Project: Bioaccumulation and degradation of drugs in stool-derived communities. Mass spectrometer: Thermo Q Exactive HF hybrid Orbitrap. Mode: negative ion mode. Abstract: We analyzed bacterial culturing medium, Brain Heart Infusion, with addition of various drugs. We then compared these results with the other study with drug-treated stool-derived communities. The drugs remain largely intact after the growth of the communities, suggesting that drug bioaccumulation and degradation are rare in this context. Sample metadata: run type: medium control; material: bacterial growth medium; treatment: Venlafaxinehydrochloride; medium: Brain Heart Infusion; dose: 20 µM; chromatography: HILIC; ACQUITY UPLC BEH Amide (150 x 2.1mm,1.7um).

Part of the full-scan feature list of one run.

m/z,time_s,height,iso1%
444.174,167,1.8e5,-
278.088,167,1.8e5,-
517.214,167,1.3e6,23
229.083,167,1.1e6,11
387.189,167,9.3e5,-
338.184,167,4.9e5,-
263.071,167,4.0e5,-
327.168,167,2.2e5,-
353.183,167,2.1e5,-
343.162,167,1.6e5,-
75.526,167,1.3e5,-
504.148,168,1.1e6,21
431.179,168,6.5e5,-
188.104,168,6.0e5,-
284.099,168,3.8e5,-
287.136,168,3.8e5,-
513.232,168,3.6e5,-
549.088,168,3.1e5,-
315.168,168,3.1e5,-
216.052,168,2.9e5,-
264.109,168,2.6e5,-
808.305,168,2.0e5,-
339.087,168,1.7e5,-
571.274,168,1.6e5,-
292.167,168,1.5e6,-
373.173,168,1.5e6,-
499.253,168,1.4e6,18
253.131,168,1.2e6,-
392.114,168,1.0e6,-
290.136,168,9.7e5,-
72.008,168,6.7e5,-
429.199,168,6.5e5,-
180.981,168,5.9e5,-
369.043,168,3.7e5,-
447.210,168,3.6e5,-
406.183,168,3.4e5,-
180.077,168,3.4e5,-
295.094,168,3.0e5,-
278.125,168,2.5e5,-
185.006,168,2.0e5,-
273.121,168,1.7e5,-
87.008,169,1.0e6,-
115.920,169,9.8e5,-
403.149,169,9.5e5,-
546.735,169,7.7e5,-
389.168,169,7.3e5,-
246.109,169,7.1e5,-
88.987,169,5.4e5,-
586.285,169,5.3e5,-
238.987,169,4.6e5,-
399.054,169,4.6e5,-
502.216,169,4.2e5,-
325.053,169,3.3e5,-
210.007,169,2.5e5,-
335.146,169,2.3e5,-
268.050,169,2.1e5,-
148.061,169,1.7e5,-
390.152,169,1.6e5,-
195.992,169,8.7e5,-
604.248,169,5.1e5,-
629.310,169,5.1e5,43
365.157,169,4.2e5,-
201.981,169,3.9e5,-
95.024,169,3.6e5,-
146.542,169,3.4e5,-
94.994,169,3.3e5,-
303.963,169,3.0e5,-
419.131,169,3.0e5,-
261.073,169,2.8e5,-
405.071,169,2.6e5,-
529.263,169,2.6e5,-
211.001,169,2.5e5,-
233.155,169,1.8e5,-
220.082,169,1.2e6,-
138.984,169,1.2e6,-
147.042,169,1.1e6,-
183.970,169,8.5e5,-
315.081,169,8.4e5,-
374.169,169,7.9e5,-
293.099,169,7.6e5,-
129.019,169,6.8e5,-
383.114,169,5.9e5,-
182.996,169,5.6e5,-
279.018,169,4.9e5,-
145.550,169,4.6e5,-
297.086,169,4.1e5,-
676.307,169,3.8e5,-
393.994,169,3.7e5,-
345.050,169,3.2e5,-
474.221,169,2.7e5,-
404.187,169,2.4e5,-
282.029,169,2.3e5,-
280.104,170,1.2e6,13
191.030,170,1.1e6,-
417.163,170,1.1e6,-
193.035,170,8.0e5,-
258.110,170,6.1e5,-
89.024,170,5.9e5,-
361.102,170,5.9e5,-
345.142,170,5.4e5,-
602.195,170,5.4e5,-
289.068,170,4.8e5,-
459.137,170,4.8e5,-
443.080,170,3.9e5,-
198.991,170,2.5e5,-
194.027,170,2.4e5,-
397.147,170,2.3e5,-
412.257,170,1.8e5,-
432.210,170,1.7e5,-
368.194,170,1.4e5,-
174.088,170,1.3e6,-
456.210,170,6.5e5,-
337.126,170,4.3e5,-
160.061,170,3.5e5,-
357.226,170,1.4e5,-
318.131,171,1.4e6,17
393.152,171,9.0e5,-
343.210,171,7.4e5,-
202.083,171,7.3e5,-
308.099,171,7.0e5,-
324.168,171,4.1e5,-
98.024,171,2.5e5,-
532.226,171,1.8e5,-
416.179,171,1.6e5,-
647.290,171,1.4e5,-
523.325,171,1.1e6,26
171.006,171,8.2e5,-
276.120,171,5.6e5,-
293.049,171,5.3e5,-
343.235,171,2.5e5,-
711.406,171,2.1e5,-
423.152,171,2.0e5,-
201.135,171,1.8e5,-
210.991,172,1.2e6,-
315.204,172,8.1e5,-
511.098,172,6.0e5,-
701.274,172,5.2e5,-
559.199,172,5.0e5,-
235.076,172,4.5e5,-
385.173,172,3.5e5,-
504.232,172,2.6e5,-
499.180,172,2.1e5,-
401.216,172,1.9e5,-
446.152,172,1.7e5,-
500.284,172,1.7e5,-
622.221,172,1.6e5,-
415.183,172,1.5e5,-
341.109,172,1.4e6,11
545.184,172,1.1e6,23
431.104,172,1.0e6,17
377.086,172,9.1e5,-
547.227,172,7.4e5,65
228.064,172,5.4e5,-
415.231,172,4.7e5,-
96.778,172,4.6e5,-
329.220,172,3.6e5,-
96.780,172,3.5e5,-
473.163,172,3.5e5,-
601.211,172,3.3e5,-
600.299,172,3.3e5,-
379.083,172,3.2e5,-
537.168,172,3.1e5,-
674.263,172,2.9e5,-
122.072,172,2.8e5,-
401.168,172,2.6e5,-
592.210,172,2.4e5,-
475.131,172,2.3e5,-
320.146,172,2.3e5,-
311.038,172,2.2e5,-
166.062,172,2.1e5,-
168.043,172,2.1e5,-
533.136,172,1.9e5,-
441.035,172,1.4e5,-
557.258,172,1.4e5,-
382.076,172,1.3e5,-
589.210,172,1.2e6,28
558.216,172,9.9e5,-
250.093,172,5.1e5,-
722.302,172,5.1e5,39
459.045,172,5.0e5,27
598.285,172,4.4e5,-
167.997,172,3.7e5,-
414.200,172,3.5e5,-
373.192,172,3.5e5,-
745.300,172,2.6e5,-
358.173,172,2.3e5,-
304.145,172,1.9e5,-
159.077,172,1.4e5,-
116.920,172,1.4e5,-
403.184,173,1.3e6,-
433.194,173,9.6e5,-
354.178,173,7.1e5,16
518.173,173,6.3e5,-
419.179,173,3.4e5,-
276.139,173,3.1e5,-
543.690,173,2.8e5,38
587.269,173,2.6e5,-
396.189,173,2.3e5,-
373.221,173,2.2e5,-
665.145,173,1.9e5,-
